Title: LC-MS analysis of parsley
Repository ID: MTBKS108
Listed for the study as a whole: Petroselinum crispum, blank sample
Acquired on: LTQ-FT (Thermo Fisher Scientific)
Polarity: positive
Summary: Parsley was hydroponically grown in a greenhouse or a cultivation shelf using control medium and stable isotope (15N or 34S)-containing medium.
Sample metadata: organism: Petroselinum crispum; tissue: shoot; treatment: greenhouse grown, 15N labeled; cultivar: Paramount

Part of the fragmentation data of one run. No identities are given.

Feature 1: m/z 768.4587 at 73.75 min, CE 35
ProductMz | intensity
278.972 | 100.0
251.173 | 96.9
234.954 | 88.2
732.784 | 74.6
323.067 | 69.8
263.100 | 57.0
367.035 | 41.5
350.804 | 38.5
306.885 | 28.0
750.415 | 27.9
410.976 | 26.1
218.986 | 24.1
455.294 | 22.2
395.061 | 19.7
396.867 | 17.7
309.296 | 17.6
498.988 | 16.8
338.882 | 13.0
661.251 | 12.9
324.927 | 12.2
749.628 | 12.1
543.139 | 12.0
526.720 | 11.0
290.839 | 9.9
690.740 | 9.9
368.690 | 9.8
365.360 | 9.2
427.189 | 9.0
721.588 | 8.8
265.232 | 8.7
295.035 | 8.6
731.638 | 8.2
423.405 | 7.4
528.200 | 7.0
551.367 | 7.0
248.730 | 6.9

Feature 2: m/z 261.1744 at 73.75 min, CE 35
ProductMz | intensity
145.038 | 100.0
163.015 | 69.8
243.129 | 37.8

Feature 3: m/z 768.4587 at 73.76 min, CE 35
ProductMz | intensity
235.135 | 100.0
263.121 | 71.0
733.631 | 64.7
412.341 | 64.4
264.200 | 63.4
236.133 | 57.8
324.212 | 56.7
323.068 | 51.4
367.055 | 50.9
382.719 | 47.1
219.078 | 43.9
306.777 | 43.8
279.693 | 43.4
702.273 | 39.3
251.091 | 38.5
454.886 | 33.6
368.062 | 33.5
414.075 | 31.7
252.051 | 31.6
294.913 | 30.3
320.936 | 30.3
644.429 | 29.3
456.177 | 29.1
589.142 | 29.1
351.837 | 26.1
499.097 | 23.1
616.930 | 22.8
725.276 | 21.2
351.039 | 20.1
385.432 | 19.6
424.996 | 19.5
308.130 | 18.9
643.162 | 18.4
290.187 | 17.3
219.942 | 17.1
569.821 | 17.1

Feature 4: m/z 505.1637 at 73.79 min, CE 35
ProductMz | intensity
253.223 | 100.0
486.991 | 77.4
301.087 | 51.6
413.340 | 20.3
459.703 | 17.0
282.843 | 16.7
469.374 | 16.5
227.227 | 13.1
349.404 | 11.2
445.418 | 11.2
290.354 | 11.1
313.222 | 10.4
477.523 | 9.0
371.001 | 9.0
451.451 | 8.7
269.224 | 8.6
365.976 | 8.1
470.320 | 7.8
329.155 | 7.7
443.335 | 7.5
310.143 | 7.0
207.082 | 7.0
455.915 | 6.9
305.231 | 6.8
475.289 | 6.3
488.523 | 6.3
468.212 | 6.2
343.155 | 6.2
401.354 | 5.9
405.197 | 5.9
345.414 | 5.0
271.171 | 4.9
407.087 | 4.9
149.022 | 4.7
474.463 | 4.7
375.148 | 4.6

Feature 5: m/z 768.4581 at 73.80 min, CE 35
ProductMz | intensity
234.922 | 100.0
262.953 | 84.0
278.931 | 77.7
251.063 | 71.7
322.931 | 71.4
367.096 | 59.4
410.982 | 48.4
732.476 | 32.4
499.073 | 29.1
438.876 | 27.8
454.905 | 25.6
733.099 | 25.0
660.867 | 23.1
306.999 | 21.1
540.886 | 20.2
382.841 | 20.0
426.880 | 18.8
351.041 | 18.4
394.913 | 17.3
294.832 | 16.6
324.894 | 13.0
365.179 | 11.7
219.126 | 11.6
264.985 | 11.1
236.966 | 10.7
542.894 | 10.7
642.827 | 9.8
309.123 | 9.4
633.725 | 9.1
289.022 | 9.1
338.881 | 9.0
543.535 | 9.0
708.683 | 9.0
470.567 | 8.9
702.834 | 8.3
293.150 | 7.8

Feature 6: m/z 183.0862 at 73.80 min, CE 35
ProductMz | intensity
164.921 | 100.0
146.992 | 59.8
129.029 | 10.4
141.980 | 6.5
68.998 | 4.3
110.988 | 3.5
98.974 | 3.1

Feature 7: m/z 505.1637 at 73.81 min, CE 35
ProductMz | intensity
253.150 | 100.0
488.417 | 92.5
301.134 | 67.5
255.167 | 50.0
254.025 | 39.3
478.277 | 34.3
399.193 | 34.2
313.308 | 30.7
195.230 | 28.4
443.227 | 26.0
189.035 | 25.6
423.804 | 25.5
282.320 | 24.5
395.314 | 24.0
474.905 | 23.1
459.065 | 21.9
405.259 | 21.0
232.773 | 17.1
327.153 | 16.4
371.024 | 15.3
392.415 | 14.9
310.255 | 14.9
149.068 | 14.9
311.087 | 14.6
273.112 | 14.3
448.369 | 14.3
297.219 | 13.8
474.114 | 13.3
318.369 | 13.2
462.410 | 12.9
445.864 | 12.0
452.259 | 11.8
295.156 | 11.8
432.231 | 11.4
265.038 | 10.8
271.152 | 10.5

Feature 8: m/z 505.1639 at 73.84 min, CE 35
ProductMz | intensity
253.026 | 100.0
301.161 | 84.0
487.316 | 43.9
417.343 | 22.6
488.216 | 17.1
438.129 | 15.5
149.165 | 15.5
447.380 | 13.7
310.243 | 13.4
309.112 | 12.3
461.208 | 12.1
445.271 | 11.7
422.842 | 11.0
313.163 | 9.9
253.835 | 9.8
186.898 | 9.5
395.253 | 9.4
463.527 | 9.1
431.254 | 8.9
254.888 | 8.9
496.062 | 8.4
460.074 | 7.7
283.316 | 7.5
197.075 | 7.5
469.307 | 7.4
333.409 | 7.2
227.198 | 6.3
311.141 | 5.8
339.306 | 5.8
343.052 | 5.5
203.253 | 5.5
459.243 | 5.2
314.888 | 5.1
228.942 | 5.0
161.144 | 5.0
469.956 | 5.0

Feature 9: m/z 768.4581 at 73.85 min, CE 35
ProductMz | intensity
751.317 | 100.0
235.025 | 78.1
251.041 | 77.4
263.071 | 76.4
278.790 | 71.9
322.832 | 58.5
411.099 | 53.8
279.883 | 46.9
323.931 | 40.5
294.851 | 36.7
455.121 | 34.4
219.248 | 33.1
306.999 | 31.6
456.374 | 28.5
733.833 | 27.9
516.519 | 26.2
366.986 | 25.9
252.209 | 24.7
543.929 | 22.6
515.566 | 22.4
497.782 | 22.2
264.127 | 21.2
350.774 | 20.8
236.067 | 19.8
395.829 | 19.5
368.051 | 18.6
531.516 | 17.6
335.237 | 17.5
709.340 | 16.3
499.687 | 15.8
427.437 | 15.7
541.754 | 13.2
265.744 | 12.6
237.096 | 12.5
425.236 | 12.5
681.074 | 11.9

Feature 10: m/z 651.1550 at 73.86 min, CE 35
ProductMz | intensity
270.992 | 100.0
519.098 | 64.0
433.131 | 6.6
565.146 | 5.8
475.147 | 2.5
403.185 | 2.3

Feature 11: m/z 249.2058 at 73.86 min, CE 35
ProductMz | intensity
231.133 | 100.0
234.191 | 51.3
203.008 | 27.4
173.014 | 27.3
189.078 | 24.1
221.159 | 13.6
161.150 | 13.5
175.146 | 9.9
217.235 | 7.9
192.839 | 7.4
148.933 | 6.7
153.005 | 6.2
135.112 | 6.1
219.149 | 5.3
176.966 | 5.3
190.084 | 5.2
110.940 | 4.9
222.194 | 4.3
204.954 | 3.9
136.022 | 3.7
123.005 | 3.5
104.910 | 3.1
171.143 | 3.0
178.005 | 2.9
163.194 | 2.7
205.940 | 2.6
125.043 | 2.5
138.950 | 2.4
137.021 | 2.2
109.106 | 2.1

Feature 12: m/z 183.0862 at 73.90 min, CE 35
ProductMz | intensity
164.946 | 100.0
146.923 | 59.3
129.032 | 10.9
68.956 | 3.3
111.026 | 3.0
99.020 | 2.4

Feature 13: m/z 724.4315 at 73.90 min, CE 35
ProductMz | intensity
251.146 | 100.0
322.986 | 86.2
278.959 | 85.1
235.001 | 78.6
262.982 | 75.5
411.053 | 61.9
366.885 | 54.2
688.958 | 37.8
219.034 | 34.9
295.050 | 33.9
394.966 | 28.9
556.776 | 23.1
207.108 | 23.0
706.338 | 20.7
455.029 | 19.3
351.005 | 17.5
617.085 | 16.6
413.246 | 16.5
498.989 | 16.2
350.274 | 15.9
408.959 | 15.2
307.101 | 14.5
309.101 | 14.0
365.164 | 12.7
646.761 | 12.7
577.109 | 11.9
334.657 | 11.9
476.059 | 10.5
453.142 | 10.0
383.109 | 9.6
711.808 | 9.4
544.497 | 9.1
265.158 | 8.9
396.899 | 8.2
389.337 | 8.1
612.210 | 7.3

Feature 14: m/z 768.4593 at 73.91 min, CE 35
ProductMz | intensity
278.876 | 100.0
734.176 | 60.8
235.120 | 52.8
235.927 | 51.3
236.842 | 44.2
751.157 | 41.7
323.272 | 37.9
725.488 | 34.1
251.254 | 32.6
252.164 | 31.2
351.903 | 29.1
733.311 | 26.6
411.350 | 26.5
367.129 | 26.5
218.986 | 24.1
439.667 | 23.6
245.011 | 22.7
541.484 | 20.6
500.297 | 20.4
607.953 | 19.8
280.115 | 19.2
264.033 | 19.0
455.190 | 17.9
723.421 | 16.8
412.029 | 15.1
294.734 | 14.6
661.098 | 14.1
368.108 | 14.0
690.421 | 13.9
219.899 | 13.6
246.926 | 13.2
507.174 | 12.6
545.014 | 12.5
468.383 | 12.5
266.962 | 11.9
351.044 | 11.8

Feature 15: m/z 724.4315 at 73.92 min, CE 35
ProductMz | intensity
278.787 | 100.0
367.021 | 98.4
251.115 | 86.3
689.740 | 77.5
262.913 | 61.9
294.930 | 51.6
219.057 | 51.4
207.135 | 49.6
688.799 | 46.6
323.065 | 40.5
697.483 | 33.3
264.063 | 28.5
455.891 | 27.3
252.050 | 26.2
296.205 | 24.3
410.957 | 23.5
309.149 | 22.6
411.789 | 21.6
413.079 | 21.5
457.220 | 21.3
236.900 | 20.9
383.342 | 20.7
455.128 | 19.9
368.089 | 19.6
339.749 | 19.1
617.428 | 18.3
707.585 | 17.4
395.130 | 16.8
548.918 | 16.5
280.235 | 15.4
392.009 | 15.1
498.413 | 14.6
487.020 | 13.4
521.366 | 13.3
379.164 | 13.3
409.015 | 12.3

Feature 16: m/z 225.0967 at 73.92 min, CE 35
ProductMz | intensity
207.084 | 100.0
179.025 | 21.4
197.165 | 19.7
182.889 | 17.7
184.056 | 14.3
208.955 | 12.1
165.019 | 11.6
189.083 | 10.9
151.041 | 10.4
104.897 | 10.0
210.088 | 8.9
109.031 | 7.3
208.046 | 6.8
123.075 | 6.5
137.162 | 6.5
169.085 | 6.2
95.063 | 5.6
181.192 | 5.4
119.058 | 4.8
121.082 | 4.3
99.059 | 3.2
80.916 | 3.2
155.200 | 3.2
140.991 | 3.0
84.873 | 2.9
161.017 | 2.6
177.190 | 2.4
194.855 | 2.3
113.129 | 2.2

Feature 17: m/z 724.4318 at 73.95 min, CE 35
ProductMz | intensity
250.981 | 100.0
234.975 | 92.6
263.184 | 83.2
322.965 | 55.5
279.049 | 52.7
411.082 | 50.0
219.021 | 47.1
207.051 | 42.4
366.948 | 41.1
688.696 | 31.0
295.095 | 30.7
499.221 | 24.6
350.400 | 18.8
351.155 | 18.7
455.062 | 17.9
324.998 | 16.5
307.083 | 14.8
265.117 | 10.5
456.506 | 8.9
617.402 | 8.8
706.536 | 8.8
646.277 | 8.1
382.875 | 7.8
698.166 | 7.3
409.432 | 7.3
687.438 | 7.0
392.857 | 6.6
496.859 | 6.5
689.450 | 6.1
276.965 | 5.8
377.178 | 5.4
291.107 | 5.4
438.490 | 5.1
521.328 | 4.6
557.188 | 4.5
320.970 | 4.4

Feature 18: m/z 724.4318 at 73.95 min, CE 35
ProductMz | intensity
234.974 | 100.0
367.038 | 79.0
250.990 | 77.5
688.791 | 71.7
278.932 | 57.8
263.021 | 55.5
322.859 | 53.7
410.908 | 52.2
218.969 | 47.3
206.997 | 45.9
338.935 | 28.8
455.118 | 27.2
689.749 | 24.0
294.902 | 23.8
264.010 | 22.9
235.976 | 19.5
350.892 | 19.1
499.214 | 18.2
412.696 | 15.5
220.135 | 14.1
280.176 | 13.5
646.732 | 12.8
252.019 | 12.5
383.190 | 12.4
599.836 | 11.8
382.380 | 11.7
339.822 | 11.6
707.382 | 11.5
207.983 | 10.8
426.725 | 10.6
323.783 | 9.4
221.205 | 9.2
368.194 | 9.0
352.048 | 8.8
526.698 | 8.5
500.113 | 8.4

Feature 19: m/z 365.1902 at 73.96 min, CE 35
ProductMz | intensity
122.968 | 100.0
243.188 | 29.4
275.202 | 17.6
347.227 | 17.3
319.119 | 2.1

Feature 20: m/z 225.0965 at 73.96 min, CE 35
ProductMz | intensity
207.113 | 100.0
197.076 | 18.8
189.001 | 14.6
183.869 | 13.8
182.996 | 13.7
147.058 | 13.7
210.158 | 11.9
165.043 | 11.8
179.107 | 10.6
208.953 | 10.3
208.087 | 8.9
169.047 | 8.4
180.813 | 8.4
105.001 | 7.2
127.018 | 7.1
122.997 | 7.0
155.168 | 7.0
108.968 | 4.8
110.947 | 4.6
160.919 | 4.3
150.965 | 3.1
80.914 | 2.2
195.015 | 2.1
135.006 | 2.0

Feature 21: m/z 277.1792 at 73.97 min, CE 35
ProductMz | intensity
235.108 | 100.0

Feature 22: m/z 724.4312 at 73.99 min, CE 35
ProductMz | intensity
251.015 | 100.0
279.019 | 97.7
234.948 | 86.8
366.980 | 76.3
322.871 | 68.0
218.977 | 64.5
262.947 | 62.9
411.082 | 51.1
206.970 | 46.3
688.464 | 42.8
295.063 | 33.4
455.094 | 33.3
351.018 | 32.6
689.187 | 28.0
307.158 | 20.8
498.823 | 18.8
617.160 | 18.4
646.390 | 17.1
339.083 | 16.2
412.949 | 14.7
394.654 | 14.5
309.276 | 13.3
599.096 | 11.9
338.251 | 10.7
383.001 | 10.4
353.258 | 9.5
556.775 | 8.6
324.892 | 8.2
305.090 | 7.5
348.915 | 6.6
471.298 | 5.8
237.110 | 5.1
381.157 | 5.1
589.035 | 4.9
497.164 | 4.8
265.206 | 4.7

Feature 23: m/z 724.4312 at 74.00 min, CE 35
ProductMz | intensity
251.113 | 100.0
263.021 | 88.6
235.001 | 65.5
367.013 | 63.8
688.697 | 58.9
322.909 | 56.3
278.954 | 50.5
411.028 | 39.3
219.036 | 35.4
207.070 | 30.6
689.550 | 30.3
499.082 | 27.8
294.681 | 23.5
394.651 | 20.9
307.026 | 20.7
454.841 | 19.5
350.897 | 16.7
350.237 | 11.7
368.155 | 11.2
236.107 | 10.7
252.032 | 10.4
309.246 | 9.8
264.006 | 9.7
323.889 | 9.5
646.924 | 9.0
616.908 | 8.6
426.895 | 8.1
279.898 | 8.1
410.410 | 8.1
383.186 | 8.0
687.679 | 7.6
412.441 | 7.5
306.339 | 6.8
366.405 | 6.4
557.062 | 6.4
321.003 | 6.0

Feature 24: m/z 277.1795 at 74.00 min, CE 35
ProductMz | intensity
235.103 | 100.0

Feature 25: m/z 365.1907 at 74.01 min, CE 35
ProductMz | intensity
122.954 | 100.0
243.262 | 33.7
275.189 | 20.1
347.316 | 14.3
277.121 | 3.0
319.119 | 2.8
337.212 | 2.2

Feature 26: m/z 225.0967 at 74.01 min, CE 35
ProductMz | intensity
207.108 | 100.0
183.968 | 33.6
179.061 | 22.0
197.069 | 21.0
182.990 | 20.9
164.919 | 16.1
209.050 | 15.5
189.006 | 14.0
168.995 | 10.6
104.867 | 9.1
147.168 | 8.8
161.004 | 8.7
109.008 | 7.0
151.163 | 5.8
154.978 | 5.4
167.121 | 5.3
137.058 | 4.8
163.111 | 4.8
210.131 | 4.1
149.109 | 3.9
112.991 | 3.8
138.948 | 3.4
127.053 | 3.2
123.003 | 3.1
94.932 | 2.6
141.012 | 2.4
81.078 | 2.4
157.000 | 2.3
131.083 | 2.3
180.863 | 2.2
125.049 | 2.2
129.061 | 2.2

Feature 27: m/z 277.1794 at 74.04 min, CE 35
ProductMz | intensity
235.119 | 100.0

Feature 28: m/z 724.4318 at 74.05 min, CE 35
ProductMz | intensity
235.014 | 100.0
253.194 | 72.9
411.070 | 70.9
278.976 | 64.8
264.973 | 57.5
236.155 | 56.3
690.331 | 52.9
251.078 | 51.8
323.013 | 48.8
368.197 | 44.1
264.083 | 42.8
457.052 | 42.3
279.966 | 38.9
263.029 | 37.9
252.165 | 36.4
366.998 | 36.0
221.223 | 36.0
382.903 | 35.9
708.542 | 33.5
218.942 | 32.4
307.059 | 29.9
369.323 | 29.6
412.121 | 29.6
438.939 | 29.2
339.661 | 26.9
707.760 | 25.4
254.815 | 25.3
455.551 | 25.2
396.898 | 24.8
689.635 | 24.6
691.146 | 24.4
650.772 | 24.4
296.155 | 23.8
207.153 | 20.8
383.898 | 19.9
297.125 | 18.8

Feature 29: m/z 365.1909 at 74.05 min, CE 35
ProductMz | intensity
122.959 | 100.0
243.130 | 25.8
275.213 | 21.5
347.267 | 12.6
319.210 | 3.0
277.114 | 2.6
305.369 | 2.3

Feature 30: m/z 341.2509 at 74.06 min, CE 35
ProductMz | intensity
323.214 | 100.0
135.067 | 5.4
121.105 | 4.2
247.308 | 4.1
299.250 | 3.5
147.020 | 2.8
109.063 | 2.6
172.976 | 2.5
245.224 | 2.4
305.290 | 2.3
149.065 | 2.3
161.043 | 2.1
217.133 | 2.0

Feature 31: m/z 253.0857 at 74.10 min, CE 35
ProductMz | intensity
151.016 | 100.0
238.108 | 17.3
225.119 | 16.5
129.026 | 12.0
235.106 | 5.8
152.013 | 5.2
197.158 | 4.2
185.002 | 3.5
239.026 | 3.1
251.213 | 3.0
167.078 | 2.7

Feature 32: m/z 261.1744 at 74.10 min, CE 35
ProductMz | intensity
144.997 | 100.0
163.045 | 61.8
243.178 | 37.5

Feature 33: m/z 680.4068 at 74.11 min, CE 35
ProductMz | intensity
263.033 | 100.0
366.881 | 98.2
234.975 | 93.7
251.103 | 77.6
219.013 | 62.2
322.957 | 51.0
645.118 | 51.0
207.047 | 41.3
644.427 | 35.4
662.241 | 35.2
278.819 | 34.3
350.780 | 29.7
410.860 | 29.6
606.701 | 22.7
573.114 | 22.1
320.945 | 21.9
306.756 | 19.0
295.214 | 17.3
493.015 | 16.9
455.144 | 15.2
453.076 | 14.8
309.123 | 14.8
369.045 | 14.4
624.268 | 13.5
496.277 | 13.1
383.004 | 12.3
276.771 | 11.4
191.245 | 9.6
554.778 | 9.4
623.657 | 9.1
394.160 | 9.0
548.799 | 7.3
603.198 | 7.0
426.888 | 7.0
507.596 | 6.2
403.905 | 6.1

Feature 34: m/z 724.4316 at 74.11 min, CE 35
ProductMz | intensity
235.046 | 100.0
690.738 | 95.8
325.076 | 81.8
251.006 | 79.8
236.989 | 66.7
219.781 | 61.5
689.811 | 50.9
253.205 | 50.8
323.239 | 50.6
412.058 | 50.1
236.015 | 42.9
322.097 | 36.6
278.215 | 36.3
265.138 | 35.8
413.127 | 35.0
708.654 | 32.8
252.238 | 30.8
383.935 | 30.5
278.958 | 30.0
492.382 | 29.9
208.881 | 29.7
369.145 | 29.3
410.966 | 28.9
262.925 | 27.7
296.262 | 26.3
208.108 | 26.0
453.732 | 24.9
297.215 | 24.0
264.080 | 21.0
367.042 | 20.3
309.003 | 19.3
207.054 | 18.9
280.009 | 18.6
644.919 | 18.6
618.221 | 18.4
688.371 | 18.0

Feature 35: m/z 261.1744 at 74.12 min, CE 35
ProductMz | intensity
145.010 | 100.0
146.045 | 79.8
206.057 | 69.6
162.986 | 61.1
244.142 | 45.6
164.058 | 44.8
247.220 | 42.3
243.157 | 35.1
202.100 | 21.6
203.106 | 6.9
246.194 | 4.2

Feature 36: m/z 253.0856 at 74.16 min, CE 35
ProductMz | intensity
151.020 | 100.0
238.055 | 13.9
128.998 | 11.9
225.177 | 6.8
179.082 | 4.8
167.082 | 4.7
197.173 | 3.6
239.245 | 2.9
151.974 | 2.4
211.024 | 2.0

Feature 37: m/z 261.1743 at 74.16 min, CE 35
ProductMz | intensity
145.002 | 100.0
162.902 | 62.0
243.221 | 36.0

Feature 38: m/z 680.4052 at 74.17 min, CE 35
ProductMz | intensity
251.097 | 100.0
263.079 | 83.8
234.901 | 77.9
367.072 | 74.5
644.902 | 64.9
207.071 | 63.6
322.995 | 59.5
278.990 | 55.4
218.979 | 53.4
411.124 | 30.8
306.889 | 27.4
191.069 | 24.1
294.982 | 21.5
351.026 | 21.2
338.942 | 18.6
623.433 | 17.2
643.877 | 16.6
661.129 | 16.5
454.980 | 15.9
309.091 | 13.3
350.400 | 13.1
412.922 | 12.8
573.158 | 11.9
602.988 | 11.1
237.164 | 10.1
554.716 | 9.3
368.909 | 8.3
203.087 | 8.0
264.940 | 7.7
662.433 | 7.4
325.255 | 6.7
261.073 | 6.2
289.194 | 6.1
382.969 | 6.0
277.050 | 5.8
624.451 | 5.6

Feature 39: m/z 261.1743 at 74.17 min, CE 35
ProductMz | intensity
145.991 | 100.0
145.008 | 84.4
164.064 | 64.6
244.108 | 57.4
162.987 | 53.0
206.030 | 35.0
247.124 | 21.4
243.246 | 14.0
202.130 | 11.1
203.108 | 3.8

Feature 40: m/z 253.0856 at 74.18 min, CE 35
ProductMz | intensity
150.961 | 100.0
152.006 | 27.2
238.051 | 14.1
225.103 | 10.9
128.960 | 9.4
239.101 | 8.1
226.109 | 5.0
198.089 | 3.5
197.118 | 3.2
